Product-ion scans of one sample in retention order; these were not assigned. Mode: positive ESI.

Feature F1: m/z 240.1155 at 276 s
strong (>30%): 164.0788 106.0372 105.0339 59.0499
medium (5-30%): 222.1483 163.0754 95.0496 60.0532
weak (<5%): 81.0707 57.0344

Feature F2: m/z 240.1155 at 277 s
strong (>30%): 164.0788 163.0755 106.0372 105.0339 59.0499
medium (5-30%): 222.1482 194.1531 96.0529 95.0495 60.0533

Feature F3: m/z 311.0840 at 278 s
strong (>30%): 293.2106 275.2003 125.0963 123.0807 109.1015 107.0859 105.0703 95.0860 93.0703 81.0704

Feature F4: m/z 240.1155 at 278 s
strong (>30%): 164.0788 163.0753 106.0372 105.0339 59.0499
medium (5-30%): 222.1497 110.0604 95.0496 60.0532
weak (<5%): 197.0595

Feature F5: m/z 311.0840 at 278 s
strong (>30%): 293.2105 293.1743 275.2000 125.0962 123.0806 107.0858 105.0702 95.0859 93.0703 81.0704

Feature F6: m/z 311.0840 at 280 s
strong (>30%): 293.2110 275.2004 125.0962 123.0807 109.1015 107.0858 105.0702 95.0859 93.0703 81.0704

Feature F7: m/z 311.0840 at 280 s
strong (>30%): 293.2110 275.2006 125.0963 123.0807 107.0859 105.0703 95.0860 93.0703 81.0705 67.0549

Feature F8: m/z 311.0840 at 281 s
strong (>30%): 293.2106 275.2002 125.0963 123.0807 109.1015 107.0859 105.0703 95.0859 93.0703 81.0704

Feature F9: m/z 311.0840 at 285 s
strong (>30%): 293.2108 293.1744 275.2001 125.0963 123.0806 107.0858 105.0703 95.0859 93.0703 81.0704

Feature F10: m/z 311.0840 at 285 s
strong (>30%): 293.2106 275.2003 137.0598 125.0962 123.0806 107.0859 105.0702 95.0860 93.0703 81.0704

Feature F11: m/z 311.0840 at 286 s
strong (>30%): 293.2108 275.2003 125.0962 123.0807 119.0858 107.0859 105.0702 95.0859 93.0703 81.0705

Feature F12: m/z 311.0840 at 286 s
strong (>30%): 293.2105 293.1744 275.2001 125.0962 123.0806 107.0858 105.0702 95.0859 93.0703 81.0704

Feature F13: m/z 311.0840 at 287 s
strong (>30%): 293.2107 293.1746 275.2003 125.0963 123.0807 107.0859 105.0703 95.0859 93.0703 81.0704

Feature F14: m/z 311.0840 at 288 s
strong (>30%): 293.2108 275.2004 127.1119 125.0963 123.0807 107.0859 95.0860 93.0703 81.0705 67.0549

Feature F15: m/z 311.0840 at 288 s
strong (>30%): 293.2106 275.2003 127.1119 125.0962 123.0806 107.0858 105.0702 95.0860 93.0703 81.0704

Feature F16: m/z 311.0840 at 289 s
strong (>30%): 293.2109 275.2006 127.1119 125.0962 123.0806 107.0858 99.0445 95.0859 93.0703 81.0704

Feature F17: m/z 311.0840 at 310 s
strong (>30%): 293.2105 275.2003 125.0963 123.0807 107.0859 99.0445 95.0860 93.0703 81.0705 67.0549

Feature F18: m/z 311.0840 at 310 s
strong (>30%): 293.2106 275.2003 125.0962 123.0807 109.1016 107.0859 95.0860 93.0703 81.0705 67.0549

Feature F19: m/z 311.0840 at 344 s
strong (>30%): 293.2104 275.2005 125.0963 109.1016 107.0859 99.0445 95.0860 93.0703 81.0705 67.0549

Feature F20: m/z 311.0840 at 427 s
strong (>30%): 293.2103 275.2003 125.0964 109.1014 107.0859 95.0860 93.0703 81.0705 69.0705 67.0549

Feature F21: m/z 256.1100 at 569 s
strong (>30%): 216.1120 215.1035 214.1096 173.0822 137.0827 134.1458 98.0329 70.1046

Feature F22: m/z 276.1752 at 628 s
strong (>30%): 218.1403 127.0981
medium (5-30%): 192.1242 177.1139 175.0971 125.0821 110.0717 85.0765
weak (<5%): 271.0741

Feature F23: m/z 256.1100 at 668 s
strong (>30%): 216.1124 215.1038 214.1089 189.0835 174.0770 149.0821 135.0661 110.0714 70.1017

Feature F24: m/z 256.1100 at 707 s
strong (>30%): 229.1196 215.1045 214.1088 176.0946 175.0974 149.0823 148.0872 135.0659 110.0712 70.1034

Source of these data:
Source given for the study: chemicals
Acquired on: Q Exactive Plus
Study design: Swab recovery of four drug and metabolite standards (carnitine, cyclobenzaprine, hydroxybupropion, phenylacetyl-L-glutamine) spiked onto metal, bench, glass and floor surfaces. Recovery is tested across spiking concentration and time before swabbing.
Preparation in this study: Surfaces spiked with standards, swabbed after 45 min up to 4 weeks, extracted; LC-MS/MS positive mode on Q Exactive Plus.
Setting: Metal surface
Time: 45 min
Material: carnitine
Dose: 1 uM
Project: Swabbing Project Massive Documents data
Tags: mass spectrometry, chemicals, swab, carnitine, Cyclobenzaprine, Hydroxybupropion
